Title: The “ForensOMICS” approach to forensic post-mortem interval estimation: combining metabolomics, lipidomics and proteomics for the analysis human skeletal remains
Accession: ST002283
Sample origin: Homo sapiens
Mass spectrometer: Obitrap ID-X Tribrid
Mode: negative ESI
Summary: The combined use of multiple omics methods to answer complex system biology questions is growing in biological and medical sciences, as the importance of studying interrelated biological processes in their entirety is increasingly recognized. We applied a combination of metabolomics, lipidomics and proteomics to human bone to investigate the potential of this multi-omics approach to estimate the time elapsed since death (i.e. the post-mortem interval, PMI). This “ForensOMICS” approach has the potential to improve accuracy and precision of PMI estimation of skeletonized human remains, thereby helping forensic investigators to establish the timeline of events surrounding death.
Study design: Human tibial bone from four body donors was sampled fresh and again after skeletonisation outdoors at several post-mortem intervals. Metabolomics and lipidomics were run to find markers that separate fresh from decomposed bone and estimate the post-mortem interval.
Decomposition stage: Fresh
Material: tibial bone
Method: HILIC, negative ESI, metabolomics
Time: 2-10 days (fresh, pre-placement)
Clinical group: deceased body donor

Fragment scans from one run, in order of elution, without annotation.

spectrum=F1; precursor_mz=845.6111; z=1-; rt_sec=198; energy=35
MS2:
	105.1075: 4
	115.0319: 4
	125.0968: 4
	133.9606: 5
	158.9746: 7
	168.8915: 5
	195.2135: 6
	228.8801: 7
	281.2470: 24
	301.0430: 6
	477.1623: 8
	532.3780: 8
	545.1353: 7
	551.9169: 8
	557.6884: 8
	636.1287: 7
	768.2347: 7
	845.6098: 100

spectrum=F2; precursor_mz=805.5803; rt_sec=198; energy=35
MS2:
	98.0744: 3
	100.9330: 6
	109.9894: 3
	116.9807: 3
	136.8450: 3
	139.0065: 4
	149.1949: 5
	158.9744: 6
	188.8261: 4
	199.0964: 5
	255.2316: 11
	299.8151: 4
	627.5184: 32
	759.6142: 14
	805.5797: 100

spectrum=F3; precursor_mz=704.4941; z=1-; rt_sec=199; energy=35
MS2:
	95.4883: 7
	125.6108: 8
	129.8939: 9
	172.3497: 8
	173.4053: 100
	197.4574: 7
	255.2336: 26
	393.1432: 7

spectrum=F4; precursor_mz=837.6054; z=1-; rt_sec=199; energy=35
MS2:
	125.0962: 9
	158.9742: 6
	187.0961: 10
	233.8541: 6
	234.1197: 6
	237.9370: 5
	238.2941: 5
	255.2316: 14
	281.2480: 10
	326.0773: 6
	340.7652: 6
	390.9442: 6
	398.9676: 6
	599.9720: 7
	611.8780: 8
	615.5532: 6
	819.5927: 17
	837.6057: 100

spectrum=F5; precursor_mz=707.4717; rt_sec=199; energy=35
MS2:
	86.9121: 29
	99.0088: 100
	113.1036: 30
	169.9490: 34
	203.9629: 34
	286.8774: 39
	537.0732: 33
	546.5927: 42
	607.6618: 35
	657.6821: 34

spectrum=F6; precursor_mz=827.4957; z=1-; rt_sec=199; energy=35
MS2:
	88.0421: 6
	88.9503: 5
	97.0893: 5
	100.9329: 85
	109.9987: 6
	115.9199: 66
	128.9784: 7
	134.1714: 8
	158.9744: 100
	200.1955: 9
	266.2237: 11
	398.7168: 11
	767.4552: 11

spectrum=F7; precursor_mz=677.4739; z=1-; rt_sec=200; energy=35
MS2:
	90.9636: 18
	97.0400: 21
	112.9775: 20
	131.9996: 19
	264.8146: 17
	303.1432: 18
	369.2520: 19
	409.3083: 26
	471.2646: 100
	511.3265: 19
	571.2377: 22
	613.9999: 20
	631.3137: 23

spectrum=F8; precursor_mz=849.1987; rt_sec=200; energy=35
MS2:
	89.0279: 32
	92.1278: 32
	102.0943: 41
	103.8753: 39
	141.8292: 56
	153.0268: 69
	223.0272: 100
	255.2314: 96
	356.3580: 61
	360.3327: 78
	365.9832: 75
	608.2418: 72
	831.5922: 92
	847.0310: 81

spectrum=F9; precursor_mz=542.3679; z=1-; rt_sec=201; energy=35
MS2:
	82.9167: 73
	94.0402: 93
	103.9430: 82
	169.9430: 82
	210.2381: 100
	314.7208: 85

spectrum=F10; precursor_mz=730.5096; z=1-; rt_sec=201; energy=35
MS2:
	105.9727: 8
	167.9958: 8
	179.9363: 9
	194.2188: 9
	215.0756: 9
	222.9231: 9
	281.2496: 41
	282.2529: 33
	283.2650: 33
	284.2673: 13
	319.0538: 8
	375.2400: 11
	462.2884: 71
	464.9604: 11
	552.3388: 81
	594.3864: 56
	684.4359: 100

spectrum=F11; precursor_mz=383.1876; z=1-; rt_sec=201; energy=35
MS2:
	84.9381: 5
	99.9251: 13
	100.9329: 8
	115.9200: 5
	116.9278: 42
	117.9358: 1
	126.9695: 1
	194.0276: 1
	253.2520: 1
	306.6973: 1
	320.2234: 1
	321.1886: 1
	339.1981: 2
	344.0930: 1
	353.1776: 1
	371.1879: 2
	379.1564: 1
	383.1877: 100

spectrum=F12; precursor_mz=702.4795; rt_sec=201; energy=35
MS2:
	101.0614: 17
	125.0617: 19
	164.0314: 18
	182.1577: 19
	224.7828: 19
	255.2336: 100
	256.2362: 31
	376.9636: 18
	475.2381: 21
